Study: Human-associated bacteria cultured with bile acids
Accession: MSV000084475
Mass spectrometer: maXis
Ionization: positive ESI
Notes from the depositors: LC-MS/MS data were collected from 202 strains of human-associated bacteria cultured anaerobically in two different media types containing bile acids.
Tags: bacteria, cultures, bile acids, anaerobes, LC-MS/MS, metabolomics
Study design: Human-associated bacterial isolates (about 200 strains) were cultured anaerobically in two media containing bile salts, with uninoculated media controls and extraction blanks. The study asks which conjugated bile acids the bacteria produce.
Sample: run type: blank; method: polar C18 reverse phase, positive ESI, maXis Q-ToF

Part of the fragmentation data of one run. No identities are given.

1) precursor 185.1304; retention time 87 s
Abundant, >30%:
97.968; 113.963
Less abundant, 5-30%:
84.960; 90.949; 98.964; 100.932; 111.970; 118.942; 128.936; 130.967; 131.972; 132.958; 141.956; 163.941

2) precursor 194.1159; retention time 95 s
Abundant, >30%:
107.049; 135.043
Less abundant, 5-30%:
105.983; 116.062; 120.089; 124.088; 128.012; 131.005; 132.901; 136.045; 138.971; 168.924; 186.929; 188.921

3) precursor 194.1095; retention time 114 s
Abundant, >30%:
135.044
Less abundant, 5-30%:
78.043; 90.949; 99.958; 107.048; 114.051; 127.980; 136.047; 143.857; 149.942; 156.979; 178.922; 188.918

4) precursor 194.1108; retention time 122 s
Abundant, >30%:
135.044
Less abundant, 5-30%:
105.069; 107.047; 116.966; 118.924; 133.056; 136.047; 146.095; 149.964; 150.069; 154.941; 170.912; 174.975; 185.969

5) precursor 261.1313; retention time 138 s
Abundant, >30%:
261.130
Less abundant, 5-30%:
84.959; 98.986; 128.952; 139.003; 158.993; 169.065; 207.924; 219.057; 222.095; 230.928; 236.945; 243.897; 258.071

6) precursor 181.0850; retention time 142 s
Abundant, >30%:
97.969; 113.963
Less abundant, 5-30%:
84.078; 87.943; 90.949; 91.053; 96.896; 102.950; 120.039; 120.949; 131.972; 159.961; 168.961; 170.958

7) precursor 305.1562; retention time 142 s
Abundant, >30%:
305.154
Less abundant, 5-30%:
84.077; 155.115; 166.944; 186.989; 187.012; 194.908; 200.139; 208.861; 225.040; 231.098; 245.926; 246.958; 248.984

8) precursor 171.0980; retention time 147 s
Abundant, >30%:
90.903
Less abundant, 5-30%:
79.053; 83.952; 84.958; 98.096; 109.093; 113.035; 117.934; 122.018; 127.041; 131.928; 136.957; 137.078; 154.002

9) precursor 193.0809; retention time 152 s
Abundant, >30%:
107.048; 135.043
Less abundant, 5-30%:
82.077; 83.058; 84.080; 97.988; 102.947; 108.054; 116.927; 142.073; 143.015; 163.960; 182.908; 190.967

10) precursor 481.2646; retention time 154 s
Abundant, >30%:
481.261
Less abundant, 5-30%:
98.990; 155.090; 158.994; 232.988; 241.931; 262.040; 265.127; 293.180; 295.007; 303.878; 328.892; 401.747; 451.285

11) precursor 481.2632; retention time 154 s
Abundant, >30%:
481.263
Less abundant, 5-30%:
128.948; 142.001; 151.860; 152.139; 152.948; 168.988; 258.038; 308.900; 350.365; 353.349; 365.165; 417.272; 459.855

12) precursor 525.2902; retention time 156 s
Abundant, >30%:
525.289
Less abundant, 5-30%:
184.032; 199.065; 253.170; 269.005; 271.980; 274.987; 275.170; 300.927; 386.918; 394.992; 398.970; 405.963; 463.894

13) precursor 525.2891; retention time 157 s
Abundant, >30%:
525.289
Less abundant, 5-30%:
82.070; 86.097; 97.028; 129.101; 137.076; 227.059; 286.988; 287.151; 324.836; 360.875; 376.845; 388.259; 394.850

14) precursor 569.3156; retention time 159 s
Abundant, >30%:
569.314
Less abundant, 5-30%:
191.087; 217.133; 267.144; 282.973; 287.272; 318.053; 350.826; 366.885; 423.881; 433.991; 446.215; 454.775; 488.799

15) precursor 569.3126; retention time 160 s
Abundant, >30%:
569.316
Less abundant, 5-30%:
112.036; 149.038; 164.045; 177.102; 262.952; 317.166; 338.889; 346.758; 351.021; 386.666; 442.844; 466.216; 477.857

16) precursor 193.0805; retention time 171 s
Abundant, >30%:
107.048; 135.044
Less abundant, 5-30%:
84.958; 98.959; 100.994; 104.007; 104.021; 105.068; 108.051; 109.926; 118.065; 136.045; 137.048; 142.961

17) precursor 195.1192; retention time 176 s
Abundant, >30%:
107.048; 135.044
Less abundant, 5-30%:
84.958; 182.051
Low abundance, <5%:
91.054; 135.092; 170.904

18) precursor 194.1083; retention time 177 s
Abundant, >30%:
107.049; 135.043
Less abundant, 5-30%:
90.903; 90.945; 97.027; 99.985; 105.042; 131.921; 140.950; 151.007; 153.004; 162.033; 172.033
Low abundance, <5%:
76.934

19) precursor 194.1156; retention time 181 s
Abundant, >30%:
135.044
Less abundant, 5-30%:
95.048; 99.042; 106.077; 107.046; 109.959; 118.946; 136.045; 172.961; 187.007; 188.079
Low abundance, <5%:
77.038; 105.067; 107.959

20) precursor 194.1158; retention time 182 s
Abundant, >30%:
107.049; 135.044
Less abundant, 5-30%:
79.052; 84.043; 84.960; 90.044; 105.039; 108.057; 112.923; 124.987; 136.049; 139.122; 192.102; 194.117

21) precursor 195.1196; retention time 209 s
Abundant, >30%:
107.048; 135.043
Less abundant, 5-30%:
108.055; 109.053; 118.919; 121.064; 128.950; 132.931; 136.051; 150.052; 160.055; 178.063; 191.065

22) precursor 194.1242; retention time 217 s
Abundant, >30%:
107.048; 135.044
Less abundant, 5-30%:
86.963; 107.969; 108.051; 108.080; 110.978; 118.000; 138.065; 146.097; 161.961; 168.857; 171.043; 194.122

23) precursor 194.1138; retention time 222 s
Abundant, >30%:
107.048; 135.043
Less abundant, 5-30%:
84.959; 94.029; 120.077; 123.043; 132.959; 139.008; 140.926; 184.966
Low abundance, <5%:
120.994; 134.892; 135.091; 170.971

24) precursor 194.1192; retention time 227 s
Abundant, >30%:
107.049; 135.044
Less abundant, 5-30%:
84.959; 93.071; 114.917; 119.088; 120.084; 124.109; 136.046; 154.982; 158.071; 160.925; 192.088; 194.117

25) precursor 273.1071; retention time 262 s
Abundant, >30%:
88.077; 97.989; 106.086; 131.087; 133.969; 138.982; 152.950; 154.060; 206.914; 240.227
Less abundant, 5-30%:
84.963; 117.996; 136.012; 256.256

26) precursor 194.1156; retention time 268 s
Abundant, >30%:
107.045; 135.044
Less abundant, 5-30%:
97.990; 98.061; 118.920; 136.049; 136.928; 137.069; 148.111; 151.021; 164.040; 168.996; 178.132

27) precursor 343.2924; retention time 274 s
Abundant, >30%:
240.232
Less abundant, 5-30%:
82.946; 84.958; 100.993; 121.032; 158.923; 189.141; 241.231; 242.950; 281.103; 284.159; 315.080; 341.153; 341.201

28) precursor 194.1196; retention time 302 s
Abundant, >30%:
107.048; 135.044
Less abundant, 5-30%:
78.948; 82.066; 88.014; 101.938; 108.050; 136.045; 147.103; 151.091; 172.976; 194.116
Low abundance, <5%:
120.990

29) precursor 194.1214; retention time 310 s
Abundant, >30%:
107.048; 135.044
Less abundant, 5-30%:
122.110; 132.926; 136.049; 147.051; 149.928; 160.099

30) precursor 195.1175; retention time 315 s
Abundant, >30%:
107.049; 135.043
Less abundant, 5-30%:
91.058; 108.052; 135.067; 136.050; 169.139; 174.970; 195.120
